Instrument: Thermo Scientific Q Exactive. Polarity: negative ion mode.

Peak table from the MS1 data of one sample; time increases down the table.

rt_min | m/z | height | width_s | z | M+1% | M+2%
14.27 | 472.207 | 1.2e5 | 13 | - | - | -
14.27 | 157.019 | 6.2e4 | 10 | - | - | -
14.27 | 156.945 | 5.9e4 | 11 | - | - | -
14.27 | 336.817 | 5.2e4 | 30 | - | - | -
14.27 | 214.905 | 4.6e4 | 17 | - | - | -
14.30 | 236.861 | 4.4e5 | 27 | - | - | -
14.30 | 229.093 | 1.3e5 | 11 | - | - | -
14.30 | 139.975 | 7.4e4 | 20 | - | - | -
14.30 | 314.980 | 7.4e4 | 18 | - | - | -
14.30 | 434.794 | 6.1e4 | 18 | - | - | -
14.30 | 160.001 | 5.4e4 | 26 | - | - | -
14.30 | 142.944 | 5.3e4 | 14 | - | - | -
14.30 | 494.834 | 5.1e4 | 14 | - | - | -
14.32 | 132.946 | 3.5e5 | 17 | - | - | -
14.32 | 511.147 | 3.4e5 | 10 | - | - | -
14.32 | 350.869 | 3.1e5 | 13 | - | - | -
14.32 | 451.126 | 2.9e5 | 11 | - | - | -
14.32 | 334.838 | 2.4e5 | 20 | - | - | -
14.32 | 296.882 | 2.2e5 | 17 | - | - | -
14.32 | 352.146 | 2.0e5 | 11 | - | - | -
14.32 | 354.924 | 2.0e5 | 11 | - | - | -
14.32 | 159.939 | 1.9e5 | 13 | - | - | -
14.32 | 458.191 | 1.5e5 | 13 | - | - | -
14.32 | 198.897 | 1.5e5 | 17 | - | - | -
14.32 | 412.167 | 1.5e5 | 13 | - | - | -
14.32 | 492.836 | 1.4e5 | 11 | - | - | -
14.32 | 609.124 | 1.2e5 | 10 | - | - | -
14.32 | 588.833 | 1.0e5 | 11 | - | - | -
14.32 | 159.965 | 9.7e4 | 30 | - | - | -
14.32 | 143.970 | 9.6e4 | 18 | - | - | -
14.32 | 336.971 | 9.3e4 | 11 | - | - | -
14.32 | 238.859 | 8.3e4 | 28 | - | - | -
14.32 | 648.855 | 7.7e4 | 8 | - | - | -
14.32 | 336.836 | 7.3e4 | 26 | - | - | -
14.32 | 508.885 | 7.3e4 | 10 | - | - | -
14.32 | 335.139 | 6.9e4 | 10 | - | - | -
14.32 | 590.832 | 5.7e4 | 10 | - | - | -
14.32 | 549.103 | 5.3e4 | 10 | - | - | -
14.32 | 686.811 | 5.3e4 | 10 | - | - | -
14.32 | 299.989 | 5.0e4 | 14 | - | - | -
14.32 | 510.143 | 5.0e4 | 10 | - | - | -
14.32 | 494.815 | 4.9e4 | 16 | - | - | -
14.32 | 327.070 | 4.9e4 | 10 | - | - | -
14.32 | 337.945 | 4.4e4 | 14 | - | - | -
14.32 | 592.792 | 4.3e4 | 11 | - | - | -
14.32 | 688.790 | 4.0e4 | 7 | - | - | -
14.32 | 298.861 | 4.0e4 | 18 | - | - | -
14.34 | 450.922 | 4.5e5 | 10 | 1 | 15 | 30
14.34 | 216.028 | 3.4e5 | 18 | - | - | -
14.34 | 490.857 | 2.9e5 | 10 | 1 | 15 | 35
14.34 | 394.859 | 2.6e5 | 13 | - | - | -
14.34 | 452.901 | 2.4e5 | 10 | - | - | -
14.34 | 174.934 | 1.7e5 | 21 | - | - | -
14.34 | 506.888 | 1.6e5 | 10 | - | - | -
14.34 | 550.878 | 1.2e5 | 8 | - | - | -
14.34 | 432.815 | 1.1e5 | 14 | - | - | -
14.34 | 448.846 | 1.1e5 | 11 | - | - | -
14.34 | 388.912 | 9.6e4 | 13 | - | - | -
14.34 | 590.813 | 7.3e4 | 13 | - | - | -
14.34 | 548.898 | 7.3e4 | 10 | - | - | -
14.34 | 454.899 | 7.2e4 | 10 | - | - | -
14.34 | 216.994 | 6.9e4 | 24 | - | - | -
14.34 | 396.838 | 6.8e4 | 16 | - | - | -
14.34 | 298.880 | 6.2e4 | 14 | - | - | -
14.34 | 139.994 | 5.9e4 | 14 | - | - | -
14.34 | 552.875 | 5.6e4 | 7 | - | - | -
14.34 | 160.937 | 5.4e4 | 10 | - | - | -
14.34 | 450.122 | 5.1e4 | 10 | - | - | -
14.34 | 277.976 | 5.0e4 | 18 | - | - | -
14.34 | 330.870 | 4.6e4 | 20 | - | - | -
14.34 | 454.880 | 4.3e4 | 10 | - | - | -
14.34 | 434.813 | 4.3e4 | 10 | - | - | -
14.34 | 314.005 | 4.0e4 | 13 | - | - | -
14.34 | 486.888 | 4.0e4 | 8 | - | - | -
14.37 | 256.947 | 3.3e5 | 16 | - | - | -
14.37 | 224.165 | 1.7e5 | 33 | - | - | -
14.37 | 172.001 | 8.5e4 | 18 | - | - | -
14.37 | 150.002 | 8.3e4 | 148 | - | - | -
14.37 | 214.955 | 7.6e4 | 16 | - | - | -
14.37 | 396.857 | 6.6e4 | 13 | - | - | -
14.37 | 328.890 | 6.5e4 | 11 | - | - | -
14.37 | 97.977 | 6.4e4 | 11 | - | - | -
14.37 | 230.913 | 5.7e4 | 20 | - | - | -
14.37 | 239.968 | 5.6e4 | 17 | - | - | -
14.37 | 258.945 | 4.7e4 | 13 | - | - | -
14.37 | 160.935 | 4.7e4 | 13 | - | - | -
14.37 | 172.985 | 4.5e4 | 16 | - | - | -
14.37 | 278.971 | 4.0e4 | 18 | - | - | -
14.39 | 192.957 | 2.7e5 | 24 | - | - | -
14.39 | 374.949 | 1.8e5 | 13 | - | - | -
14.39 | 290.935 | 1.4e5 | 16 | - | - | -
14.39 | 160.968 | 1.2e5 | 16 | - | - | -
14.39 | 116.978 | 8.5e4 | 21 | - | - | -
14.39 | 196.926 | 6.4e4 | 18 | - | - | -
14.39 | 294.960 | 5.4e4 | 16 | - | - | -
14.39 | 356.903 | 4.6e4 | 13 | - | - | -
14.41 | 278.968 | 6.8e4 | 13 | - | - | -
14.41 | 95.986 | 4.6e4 | 28 | - | - | -
14.48 | 120.012 | 7.6e4 | 33 | - | - | -
14.56 | 160.949 | 2.6e5 | 31 | - | - | -
